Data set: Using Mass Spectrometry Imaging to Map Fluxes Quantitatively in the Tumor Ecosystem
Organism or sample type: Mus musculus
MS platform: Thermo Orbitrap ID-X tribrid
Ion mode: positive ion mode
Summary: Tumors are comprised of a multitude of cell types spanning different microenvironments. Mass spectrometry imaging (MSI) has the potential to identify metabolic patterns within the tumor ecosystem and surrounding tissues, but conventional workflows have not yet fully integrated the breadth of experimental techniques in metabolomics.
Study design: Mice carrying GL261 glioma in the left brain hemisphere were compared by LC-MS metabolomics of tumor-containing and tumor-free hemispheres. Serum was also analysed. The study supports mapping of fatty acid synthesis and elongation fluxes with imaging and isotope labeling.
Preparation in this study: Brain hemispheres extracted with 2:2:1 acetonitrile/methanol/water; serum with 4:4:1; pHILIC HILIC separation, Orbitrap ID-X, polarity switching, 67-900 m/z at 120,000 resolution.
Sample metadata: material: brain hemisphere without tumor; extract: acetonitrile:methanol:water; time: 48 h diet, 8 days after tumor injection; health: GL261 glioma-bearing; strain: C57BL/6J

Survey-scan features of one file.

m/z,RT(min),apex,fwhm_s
139.018,12.96,6.2e3,12
420.857,12.96,6.1e3,24
770.809,12.96,5.5e3,20
103.956,12.96,5.1e3,32
478.848,12.96,4.5e3,10
618.790,12.96,4.2e3,20
794.754,12.96,4.2e3,36
538.815,12.96,4.0e3,10
144.066,12.96,3.9e3,28
618.802,12.96,3.5e3,8
141.051,12.96,3.3e3,14
596.821,12.96,2.9e3,28
214.087,12.96,2.7e3,75
418.881,13.00,4.8e4,12
616.828,13.00,1.3e4,10
121.086,13.00,9.7e3,73
638.809,13.00,9.5e3,10
460.838,13.00,8.9e3,14
114.091,13.00,7.8e3,31
168.945,13.00,7.2e3,10
158.154,13.00,7.1e3,47
302.884,13.00,6.2e3,12
500.830,13.00,5.9e3,10
99.055,13.00,5.3e3,66
163.133,13.00,4.6e3,16
658.784,13.00,4.4e3,10
680.765,13.00,4.3e3,8
702.748,13.00,4.1e3,8
130.966,13.00,3.7e3,51
118.086,13.00,3.5e3,12
203.139,13.00,3.3e3,41
126.066,13.00,3.0e3,45
640.788,13.00,2.7e3,24
159.061,13.00,2.2e3,57
440.863,13.03,4.0e4,10
462.845,13.03,3.2e4,10
660.791,13.03,9.6e3,8
540.823,13.03,9.4e3,10
682.773,13.03,8.6e3,8
320.894,13.03,8.3e3,12
80.049,13.03,7.9e3,22
568.809,13.03,6.7e3,12
324.866,13.03,6.3e3,8
382.869,13.03,6.2e3,8
342.876,13.03,5.7e3,10
199.180,13.03,4.8e3,50
188.070,13.03,4.8e3,10
123.080,13.03,4.8e3,20
95.060,13.03,4.8e3,20
75.100,13.03,4.3e3,26
173.081,13.03,3.8e3,14
364.858,13.03,3.8e3,8
280.873,13.03,3.6e3,10
132.065,13.03,3.5e3,51
109.076,13.03,3.4e3,35
124.076,13.03,2.4e3,25
524.820,13.03,2.2e3,8
114.066,13.06,3.9e4,79
168.945,13.06,3.3e4,12
484.827,13.06,2.0e4,10
590.792,13.06,7.6e3,12
286.876,13.06,6.3e3,8
86.060,13.06,6.1e3,22
546.828,13.06,4.5e3,10
147.113,13.06,4.4e3,72
304.891,13.06,4.2e3,29
93.040,13.06,4.1e3,32
111.055,13.06,4.0e3,12
130.086,13.06,3.9e3,51
282.910,13.06,3.3e3,25
99.066,13.06,3.2e3,21
98.060,13.06,2.6e3,18
200.128,13.06,2.5e3,51
198.149,13.06,2.2e3,34
326.873,13.10,4.6e4,29
220.932,13.10,2.3e4,10
392.845,13.10,2.2e4,27
370.863,13.10,1.7e4,29
454.846,13.10,1.5e4,27
538.828,13.10,1.4e4,27
476.828,13.10,1.3e4,27
130.159,13.10,1.2e4,32
622.810,13.10,9.2e3,23
644.793,13.10,9.2e3,15
560.810,13.10,8.9e3,27
234.073,13.10,8.1e3,8
88.076,13.10,7.5e3,18
100.076,13.10,7.3e3,22
684.811,13.10,6.3e3,23
113.107,13.10,6.2e3,14
432.838,13.10,6.1e3,25
706.793,13.10,6.0e3,27
728.775,13.10,5.6e3,8
89.060,13.10,5.4e3,18
105.045,13.10,5.2e3,21
582.791,13.10,4.7e3,8
113.071,13.10,4.1e3,8
750.757,13.10,4.1e3,21
736.774,13.10,3.5e3,10
75.055,13.10,2.8e3,16
